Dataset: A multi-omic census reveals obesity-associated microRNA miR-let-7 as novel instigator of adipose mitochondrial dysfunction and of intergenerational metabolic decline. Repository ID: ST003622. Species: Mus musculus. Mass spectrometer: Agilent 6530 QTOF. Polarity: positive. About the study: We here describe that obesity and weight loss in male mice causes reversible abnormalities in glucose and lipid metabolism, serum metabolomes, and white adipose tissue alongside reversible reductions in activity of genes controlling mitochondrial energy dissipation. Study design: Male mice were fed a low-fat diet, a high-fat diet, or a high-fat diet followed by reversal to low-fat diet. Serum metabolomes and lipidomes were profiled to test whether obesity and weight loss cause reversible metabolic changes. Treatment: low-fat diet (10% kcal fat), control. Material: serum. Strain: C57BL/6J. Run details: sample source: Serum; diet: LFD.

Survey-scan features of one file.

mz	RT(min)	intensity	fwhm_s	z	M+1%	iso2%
105.042	0.88	3.7e3	2	-	-	-
132.003	0.88	2.3e3	1	-	-	-
641.835	0.88	1.1e3	1	-	-	-
890.774	0.88	9.0e2	2	-	-	-
370.878	0.88	8.5e2	2	-	-	-
463.026	0.88	2.7e3	1	-	-	-
531.013	0.88	2.3e3	2	-	-	-
313.033	0.88	1.1e3	2	-	-	-
343.025	0.88	1.1e3	2	-	-	-
446.889	0.89	4.1e3	2	-	-	-
310.913	0.89	4.0e3	2	-	-	-
174.938	0.89	3.2e3	2	-	-	-
514.875	0.89	2.8e3	2	-	-	-
718.838	0.89	2.3e3	1	-	-	-
244.926	0.89	1.7e3	2	-	-	-
122.925	0.89	9.2e2	3	-	-	-
1040.739	0.89	8.1e2	2	-	-	-
412.854	0.90	3.5e3	1	-	-	-
234.895	0.90	3.0e3	1	-	-	-
480.843	0.90	2.4e3	1	-	-	-
286.907	0.90	1.9e3	1	-	-	-
536.801	0.90	1.8e3	2	-	-	-
353.128	0.90	1.1e3	3	-	-	-
274.881	0.90	3.5e3	2	-	-	-
342.868	0.90	3.5e3	1	-	-	-
402.825	0.90	3.2e3	1	-	-	-
400.828	0.90	3.1e3	2	-	-	-
148.936	0.90	3.0e3	2	-	-	-
470.810	0.90	2.0e3	1	-	-	-
276.878	0.90	1.8e3	3	-	-	-
528.770	0.90	1.7e3	1	-	-	-
207.049	0.90	1.6e3	3	-	-	-
462.780	0.90	9.8e2	3	-	-	-
476.765	0.90	7.4e2	2	-	-	-
334.837	0.91	2.3e3	2	-	-	-
324.809	0.91	2.2e3	3	-	-	-
332.841	0.91	2.1e3	2	-	-	-
450.753	0.91	2.0e3	2	-	-	-
460.779	0.91	1.9e3	3	-	-	-
452.749	0.91	1.2e3	2	-	-	-
520.738	0.91	1.1e3	2	-	-	-
268.850	0.91	8.6e2	2	-	-	-
574.701	0.91	8.1e2	2	-	-	-
266.849	0.92	2.9e3	2	-	-	-
392.796	0.92	2.8e3	3	-	-	-
264.855	0.92	2.6e3	3	-	-	-
152.069	0.92	1.7e3	2	-	-	-
326.805	0.92	1.6e3	2	-	-	-
578.696	0.92	1.3e3	2	-	-	-
394.792	0.92	1.2e3	3	-	-	-
380.770	0.92	1.1e3	3	-	-	-
384.767	0.92	1.1e3	3	-	-	-
408.771	0.92	9.8e2	2	-	-	-
210.888	0.92	9.7e2	3	-	-	-
568.668	0.92	9.3e2	2	-	-	-
762.606	0.92	8.9e2	1	-	-	-
466.731	0.92	8.3e2	2	-	-	-
706.630	0.92	7.1e2	2	-	-	-
508.712	0.92	1.3e3	2	-	-	-
510.706	0.92	1.2e3	2	-	-	-
518.736	0.92	1.1e3	2	-	-	-
442.721	0.92	1.0e3	2	-	-	-
566.671	0.92	9.8e2	2	-	-	-
634.651	0.92	9.2e2	2	-	-	-
636.652	0.92	7.8e2	2	-	-	-
438.724	0.92	7.7e2	2	-	-	-
211.141	0.93	3.6e3	2	1	15	-
348.077	0.93	2.8e3	2	-	-	-
382.764	0.93	1.6e3	3	-	-	-
626.632	0.93	8.8e2	2	-	-	-
189.162	0.93	1.7e3	2	-	-	-
322.810	0.93	1.4e3	3	-	-	-
213.077	0.93	9.3e2	2	-	-	-
113.020	0.94	3.4e3	2	-	-	-
143.032	0.94	2.2e3	3	-	-	-
134.019	0.94	8.9e2	1	-	-	-
225.034	0.94	4.1e3	1	-	-	-
271.039	0.94	1.6e3	2	-	-	-
207.014	0.94	1.5e3	2	-	-	-
138.906	0.95	3.8e3	12	-	-	-
98.919	0.95	2.7e3	12	-	-	-
140.904	0.95	2.4e3	12	-	-	-
164.029	0.95	1.8e3	3	-	-	-
272.796	0.95	1.6e3	10	-	-	-
188.176	0.95	1.4e3	1	-	-	-
796.425	0.95	9.2e2	4	-	-	-
64.105	0.95	8.1e2	3	-	-	-
345.860	0.95	8.0e2	2	-	-	-
254.825	0.95	3.5e3	9	-	-	-
492.846	0.95	3.0e3	5	-	-	-
496.840	0.95	2.9e3	7	-	-	-
258.111	0.95	2.5e3	1	-	-	-
432.693	0.95	2.5e3	4	-	-	-
88.076	0.95	2.3e3	1	-	-	-
430.697	0.95	2.3e3	4	-	-	-
374.736	0.95	2.1e3	8	-	-	-
151.047	0.95	1.7e3	2	-	-	-
548.610	0.95	1.6e3	4	-	-	-
316.777	0.95	1.5e3	4	-	-	-
227.945	0.95	1.5e3	2	-	-	-
